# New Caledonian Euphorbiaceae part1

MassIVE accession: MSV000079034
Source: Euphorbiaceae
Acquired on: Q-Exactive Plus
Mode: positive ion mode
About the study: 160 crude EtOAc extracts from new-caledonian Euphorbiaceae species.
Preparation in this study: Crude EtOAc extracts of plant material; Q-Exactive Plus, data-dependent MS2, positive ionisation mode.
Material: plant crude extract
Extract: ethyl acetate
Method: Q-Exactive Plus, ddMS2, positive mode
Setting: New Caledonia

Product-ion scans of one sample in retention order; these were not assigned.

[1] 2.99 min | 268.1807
mz_array <- c(74.097, 195.091, 175.123, 268.180)
intensity_array <- c(999, 475, 125, 108)

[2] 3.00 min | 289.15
mz_array <- c(195.091, 289.152, 196.095, 94.065)
intensity_array <- c(999, 229, 221, 102)

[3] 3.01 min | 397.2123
mz_array <- c(397.212, 310.143, 354.169, 114.091, 294.146, 322.143, 335.175, 280.130, 252.138, 278.117, 174.091, 311.146, 324.158, 367.201)
intensity_array <- c(999, 915, 519, 348, 197, 117, 116, 106, 98, 88, 87, 85, 80, 72)

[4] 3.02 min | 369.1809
mz_array <- c(337.154, 292.157, 121.089, 369.181, 293.163, 352.177, 338.157, 321.159, 174.091, 351.169, 320.151, 305.128, 106.065, 246.112)
intensity_array <- c(999, 285, 247, 192, 139, 137, 126, 111, 106, 77, 60, 58, 58, 52)

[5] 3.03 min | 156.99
mz_array <- c(125.002, 115.964, 106.992, 97.008, 74.938, 133.975, 78.997, 126.955, 92.948, 53.940, 110.071, 133.950, 144.966, 113.964)
intensity_array <- c(999, 742, 644, 298, 209, 174, 109, 106, 88, 77, 67, 56, 46, 44)

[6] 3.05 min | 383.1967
mz_array <- c(280.133, 383.196, 324.159, 366.193, 277.169, 264.138, 336.183, 281.136, 292.133, 246.128, 222.128, 144.081, 263.154, 236.107)
intensity_array <- c(999, 746, 339, 211, 168, 158, 114, 102, 68, 63, 61, 59, 58, 58)

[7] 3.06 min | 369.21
mz_array <- c(281.136, 325.163, 369.209, 280.133, 282.140, 337.155, 265.141, 293.136, 306.169, 326.165, 264.136, 237.146, 223.131, 338.194)
intensity_array <- c(999, 316, 308, 259, 193, 160, 159, 92, 84, 79, 76, 75, 71, 68)

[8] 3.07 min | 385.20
mz_array <- c(281.136, 325.163, 385.203, 367.197, 280.132, 282.139, 265.141, 278.173, 337.185, 326.167, 336.179, 305.161, 293.136, 368.200)
intensity_array <- c(999, 355, 281, 266, 265, 243, 176, 174, 121, 90, 81, 73, 66, 66)

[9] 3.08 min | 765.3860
mz_array <- c(383.196, 280.133, 384.199, 324.159)
intensity_array <- c(999, 205, 124, 95)

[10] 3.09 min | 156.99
mz_array <- c(125.003, 115.964, 106.992, 74.938, 97.008, 133.975, 78.997, 126.955, 92.948, 53.940, 110.071, 133.950, 72.938, 113.964)
intensity_array <- c(999, 862, 637, 287, 278, 203, 110, 93, 90, 88, 60, 57, 48, 42)

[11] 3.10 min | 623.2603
mz_array <- c(258.112, 230.117, 124.076, 165.054, 318.133, 288.123, 259.116, 381.180, 290.139, 231.121, 204.102, 268.096)
intensity_array <- c(999, 660, 530, 417, 332, 203, 86, 82, 63, 56, 50, 46)

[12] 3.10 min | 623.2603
mz_array <- c(258.112, 230.117, 124.076, 165.054, 318.133, 259.115, 288.122, 231.121, 319.137, 290.137, 166.058, 204.102, 381.180, 125.079)
intensity_array <- c(999, 762, 615, 589, 322, 276, 199, 157, 104, 81, 75, 73, 73, 68)

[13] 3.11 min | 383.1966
mz_array <- c(280.133, 383.196, 324.159, 366.193, 264.138, 277.170, 64.082, 281.137, 336.183, 335.175, 292.133, 144.081, 222.127, 134.097)
intensity_array <- c(999, 830, 308, 189, 166, 156, 139, 127, 90, 66, 65, 62, 60, 59)

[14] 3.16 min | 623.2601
mz_array <- c(258.112, 165.054, 230.117, 124.076, 318.133, 288.122, 195.064, 108.081, 204.102, 381.179, 114.091, 275.116, 229.111, 274.108)
intensity_array <- c(999, 968, 740, 656, 321, 204, 106, 94, 71, 69, 68, 64, 60, 59)

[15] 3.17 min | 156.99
mz_array <- c(125.002, 115.964, 106.992, 97.008, 74.938, 133.974, 126.955, 78.997, 92.948, 53.940, 110.071, 133.950, 72.938, 113.964)
intensity_array <- c(999, 916, 699, 287, 256, 225, 113, 111, 94, 71, 56, 53, 48, 45)

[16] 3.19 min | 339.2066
mz_array <- c(339.206, 236.106, 268.135, 311.173, 114.091, 163.824, 261.960, 270.150)
intensity_array <- c(999, 154, 53, 51, 42, 38, 38, 33)

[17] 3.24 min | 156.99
mz_array <- c(125.002, 115.964, 106.992, 97.008, 74.938, 133.974, 78.997, 92.948, 126.955, 53.940, 110.071, 133.950, 72.938, 113.964)
intensity_array <- c(999, 887, 658, 290, 256, 186, 106, 95, 85, 81, 55, 48, 47, 47)

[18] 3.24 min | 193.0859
mz_array <- c(161.059, 133.065, 105.070, 193.086, 135.044, 147.081, 107.960, 133.101, 107.085, 135.117, 175.075, 119.085, 175.147, 81.070)
intensity_array <- c(999, 821, 601, 245, 185, 165, 140, 139, 119, 64, 59, 54, 54, 50)

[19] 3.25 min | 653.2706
mz_array <- c(258.112, 230.117, 124.076, 195.065, 318.133, 259.115, 288.122, 231.121, 319.137, 196.068, 381.181, 290.138, 125.079, 289.126)
intensity_array <- c(999, 837, 610, 547, 303, 217, 214, 169, 88, 84, 73, 65, 65, 65)

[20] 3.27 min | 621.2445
mz_array <- c(195.065, 409.175, 621.243, 105.070, 410.178, 380.148, 257.092, 196.068, 181.049, 349.154)
intensity_array <- c(999, 642, 349, 116, 71, 66, 62, 60, 52, 50)

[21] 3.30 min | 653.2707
mz_array <- c(195.065, 258.112, 230.117, 124.076, 318.134, 288.123, 64.004, 196.069, 259.117, 381.181, 204.102, 276.124)
intensity_array <- c(999, 684, 490, 342, 209, 207, 194, 89, 73, 64, 58, 48)

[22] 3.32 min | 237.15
mz_array <- c(213.922, 183.912, 55.935, 201.922, 169.932, 203.938, 231.932, 219.933, 185.927, 81.070, 184.912)
intensity_array <- c(999, 669, 579, 517, 319, 299, 115, 111, 100, 44, 42)

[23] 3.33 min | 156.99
mz_array <- c(125.002, 115.964, 106.992, 97.008, 74.938, 133.974, 126.955, 78.997, 92.948, 53.940, 110.071, 63.913, 133.950, 113.964)
intensity_array <- c(999, 919, 674, 275, 250, 214, 114, 106, 99, 66, 59, 54, 54, 44)

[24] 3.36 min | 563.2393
mz_array <- c(258.112, 230.117, 124.076, 318.133, 288.123, 105.034, 259.115, 231.121, 290.137, 204.101, 268.096, 381.180)
intensity_array <- c(999, 788, 704, 343, 204, 181, 95, 67, 65, 64, 60, 49)

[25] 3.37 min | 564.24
mz_array <- c(258.112, 230.117, 124.076, 318.133, 259.116, 105.034, 288.122, 231.121, 319.137, 381.180, 204.101, 290.138, 289.127, 125.079)
intensity_array <- c(999, 877, 663, 297, 256, 228, 227, 130, 92, 71, 71, 70, 65, 63)

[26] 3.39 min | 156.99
mz_array <- c(125.002, 115.964, 106.992, 97.008, 74.938, 133.975, 78.997, 126.955, 53.940, 92.948, 110.071, 72.938, 113.964, 133.950)
intensity_array <- c(999, 883, 650, 326, 254, 216, 112, 99, 82, 80, 61, 52, 51, 43)

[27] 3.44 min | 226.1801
mz_array <- c(180.174, 83.086, 81.070, 163.148, 95.086, 97.101, 107.086, 121.101, 226.180, 69.070, 93.070, 67.055, 57.071, 55.055)
intensity_array <- c(999, 690, 654, 617, 577, 513, 430, 413, 341, 305, 249, 229, 221, 216)

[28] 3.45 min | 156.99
mz_array <- c(115.964, 125.002, 106.992, 74.938, 97.008, 133.974, 78.997, 92.948, 126.955, 53.940, 110.071, 72.938, 113.964, 133.950)
intensity_array <- c(999, 997, 639, 301, 294, 215, 105, 104, 90, 72, 52, 51, 47, 45)

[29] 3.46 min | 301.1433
mz_array <- c(119.085, 273.148, 255.136, 137.060, 165.055, 227.106, 150.067, 120.089, 237.127, 301.141, 93.070, 121.102, 195.116, 275.187)
intensity_array <- c(999, 329, 250, 115, 93, 88, 87, 86, 85, 74, 69, 68, 66, 65)

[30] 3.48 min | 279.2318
mz_array <- c(95.086, 81.070, 67.055, 109.101, 121.101, 93.070, 107.086, 69.070, 123.117, 135.117, 149.023, 83.086, 79.055, 55.055)
intensity_array <- c(999, 990, 748, 556, 343, 320, 300, 298, 285, 267, 223, 196, 188, 155)

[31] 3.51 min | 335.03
mz_array <- c(335.026, 191.070, 205.050, 192.074, 317.015, 289.020, 221.080, 220.073, 225.031, 253.046, 206.055, 227.029, 109.101)
intensity_array <- c(999, 712, 150, 140, 137, 100, 94, 85, 45, 42, 41, 38, 30)

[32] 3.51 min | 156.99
mz_array <- c(125.002, 115.964, 106.992, 74.938, 97.008, 133.974, 78.997, 92.948, 126.955, 53.940, 110.071, 133.950, 72.938, 114.966)
intensity_array <- c(999, 963, 675, 299, 292, 237, 112, 104, 103, 70, 60, 51, 51, 44)

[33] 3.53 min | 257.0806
mz_array <- c(137.023, 147.044, 257.081, 234.951, 212.201, 211.075, 239.071, 148.047, 234.989)
intensity_array <- c(999, 507, 434, 180, 173, 109, 57, 47, 40)

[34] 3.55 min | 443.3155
mz_array <- c(207.174, 189.163, 147.116, 175.111, 135.117, 193.122, 165.127, 133.101, 119.086, 367.301, 159.116, 187.148, 107.086, 121.101)
intensity_array <- c(999, 702, 506, 462, 436, 414, 339, 294, 293, 239, 228, 217, 213, 198)

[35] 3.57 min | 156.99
mz_array <- c(115.964, 125.002, 106.992, 97.008, 74.938, 133.974, 78.997, 92.948, 126.955, 53.940, 110.071, 133.950, 113.964, 72.938)
intensity_array <- c(999, 972, 671, 310, 300, 216, 111, 105, 81, 63, 50, 45, 45, 41)

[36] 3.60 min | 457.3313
mz_array <- c(121.101, 135.117, 133.101, 107.086, 95.086, 147.117, 159.117, 161.132, 175.148, 119.085, 173.133, 187.149, 185.132, 171.116)
intensity_array <- c(999, 986, 794, 773, 765, 760, 735, 699, 647, 608, 577, 510, 360, 338)

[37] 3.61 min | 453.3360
mz_array <- c(133.101, 119.086, 171.117, 95.086, 121.101, 159.117, 107.086, 185.132, 147.117, 109.101, 173.132, 199.148, 197.132, 145.101)
intensity_array <- c(999, 843, 798, 761, 727, 725, 682, 620, 611, 606, 585, 578, 560, 543)

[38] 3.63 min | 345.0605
mz_array <- c(313.034, 330.036, 345.060, 314.038, 285.039, 331.041, 329.029, 315.013)
intensity_array <- c(999, 948, 787, 150, 130, 115, 115, 109)

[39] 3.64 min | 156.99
mz_array <- c(115.964, 125.003, 106.992, 74.938, 97.008, 133.975, 92.948, 78.997, 126.955, 53.940, 110.072, 113.964, 72.938)
intensity_array <- c(999, 839, 531, 291, 229, 219, 94, 85, 77, 55, 48, 46, 44)

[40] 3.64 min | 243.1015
mz_array <- c(243.101, 225.091, 197.096, 215.106, 201.090, 200.083, 199.111, 187.111, 226.093, 113.964, 169.100)
intensity_array <- c(999, 672, 276, 156, 135, 133, 120, 82, 67, 64, 32)

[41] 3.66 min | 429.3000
mz_array <- c(191.106, 121.101, 187.148, 257.154, 205.158, 133.101, 147.116, 95.086, 411.287, 165.091, 135.117, 161.132, 107.086, 163.111)
intensity_array <- c(999, 272, 208, 159, 157, 149, 141, 131, 120, 103, 100, 96, 89, 83)

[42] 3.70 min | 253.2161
mz_array <- c(69.070, 81.070, 95.086, 83.086, 97.102, 135.117, 121.101, 55.055, 67.055, 133.102, 93.070, 109.101, 107.085, 123.117)
intensity_array <- c(999, 963, 915, 862, 740, 614, 556, 539, 539, 473, 467, 402, 323, 322)

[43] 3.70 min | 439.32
mz_array <- c(173.132, 95.086, 133.101, 147.117, 109.101, 107.086, 121.101, 175.148, 159.117, 145.101, 119.086, 135.117, 187.148, 171.117)
intensity_array <- c(999, 892, 886, 845, 825, 755, 737, 714, 698, 690, 680, 657, 641, 635)

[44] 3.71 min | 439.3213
mz_array <- c(173.132, 133.101, 121.101, 119.086, 159.117, 107.086, 147.117, 109.101, 161.132, 95.086, 135.117, 171.117, 187.148, 145.101)
intensity_array <- c(999, 990, 980, 936, 851, 780, 777, 745, 740, 730, 669, 645, 640, 628)

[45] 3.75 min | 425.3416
mz_array <- c(95.086, 121.101, 161.132, 107.086, 109.101, 135.117, 173.132, 147.117, 175.148, 133.101, 119.086, 203.179, 189.163, 159.117)
intensity_array <- c(999, 734, 726, 641, 631, 621, 612, 575, 570, 558, 503, 491, 490, 483)

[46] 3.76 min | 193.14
mz_array <- c(119.049, 120.053, 193.142, 100.076)
intensity_array <- c(999, 165, 121, 80)

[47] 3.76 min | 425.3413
mz_array <- c(95.086, 121.101, 109.101, 135.117, 107.086, 147.117, 133.101, 161.132, 81.070, 173.132, 175.148, 203.179, 119.086, 159.117)
intensity_array <- c(999, 778, 749, 579, 564, 545, 511, 509, 507, 502, 480, 454, 450, 448)

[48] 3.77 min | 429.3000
mz_array <- c(189.163, 207.174, 207.101, 133.101, 135.117, 119.086, 399.290, 95.086, 179.107, 429.304, 109.101, 147.116, 107.086, 163.148)
intensity_array <- c(999, 942, 586, 269, 261, 224, 215, 175, 174, 162, 151, 136, 128, 124)

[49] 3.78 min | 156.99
mz_array <- c(115.964, 125.003, 106.992, 74.938, 97.008, 133.975, 92.948, 78.997, 126.955, 53.940, 113.964, 110.072, 72.938)
intensity_array <- c(999, 829, 544, 284, 235, 218, 105, 85, 76, 57, 49, 48, 41)

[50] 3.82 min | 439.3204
mz_array <- c(95.086, 147.117, 107.086, 133.101, 173.132, 109.101, 161.132, 119.085, 121.101, 135.117, 159.117, 187.148, 145.101, 421.307)
intensity_array <- c(999, 983, 981, 968, 939, 832, 801, 786, 767, 766, 760, 704, 694, 672)

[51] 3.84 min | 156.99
mz_array <- c(115.964, 125.002, 106.992, 74.938, 97.008, 133.975, 92.948, 78.997, 126.955, 53.940, 113.964, 110.072, 72.938)
intensity_array <- c(999, 786, 550, 270, 230, 213, 101, 84, 69, 53, 43, 41, 41)

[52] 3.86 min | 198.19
mz_array <- c(165.054, 166.058, 174.985, 74.097, 125.003, 64.026)
intensity_array <- c(999, 331, 62, 56, 45, 42)

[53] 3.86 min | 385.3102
mz_array <- c(147.117, 121.101, 161.132, 135.117, 95.086, 145.101, 189.164, 107.086, 109.101, 149.132, 81.070, 133.101, 175.148, 119.086)
intensity_array <- c(999, 913, 844, 731, 584, 574, 573, 557, 550, 486, 453, 402, 392, 391)

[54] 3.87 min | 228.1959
mz_array <- c(95.086, 109.101, 83.086, 81.070, 67.055, 69.070, 175.148, 97.101, 212.066, 55.055, 133.101, 93.070, 119.085, 123.117)
intensity_array <- c(999, 606, 412, 399, 375, 232, 220, 220, 201, 190, 125, 117, 116, 80)

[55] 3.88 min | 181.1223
mz_array <- c(111.044, 181.122, 135.117, 125.060, 107.086, 163.112, 135.080, 145.101, 55.055, 116.972, 93.070, 95.086, 57.071, 121.101)
intensity_array <- c(999, 584, 355, 323, 319, 285, 267, 256, 241, 229, 210, 184, 145, 124)

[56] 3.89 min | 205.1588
mz_array <- c(205.159, 187.148, 147.117, 145.101, 105.070, 113.964, 95.086, 71.050, 131.086, 113.096, 119.086, 81.070, 121.101, 107.086)
intensity_array <- c(999, 474, 374, 283, 246, 220, 197, 158, 154, 150, 136, 113, 109, 101)

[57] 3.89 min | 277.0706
mz_array <- c(262.047, 277.070, 216.041, 247.023, 263.050, 219.028, 229.013, 233.044, 188.047, 244.036, 95.086, 107.085, 121.101)
intensity_array <- c(999, 669, 312, 269, 116, 97, 83, 82, 79, 73, 65, 58, 56)

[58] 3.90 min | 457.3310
mz_array <- c(133.101, 119.086, 147.117, 95.086, 121.101, 145.101, 161.132, 135.116, 107.086, 109.101, 159.117, 85.065, 175.148, 173.132)
intensity_array <- c(999, 902, 870, 823, 821, 799, 794, 710, 706, 685, 683, 613, 575, 443)

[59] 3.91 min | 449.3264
mz_array <- c(189.163, 121.101, 135.117, 177.163, 133.101, 95.086, 107.086, 395.293, 147.116, 191.143, 177.127, 149.132, 119.086, 109.101)
intensity_array <- c(999, 929, 784, 719, 692, 584, 506, 499, 489, 471, 465, 460, 433, 417)

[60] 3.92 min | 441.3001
mz_array <- c(175.111, 147.117, 205.158, 193.122, 163.112, 165.127, 135.117, 365.284, 121.101, 107.086, 95.086, 177.127, 395.295, 119.086)
intensity_array <- c(999, 831, 741, 456, 423, 421, 408, 394, 359, 346, 331, 323, 315, 302)
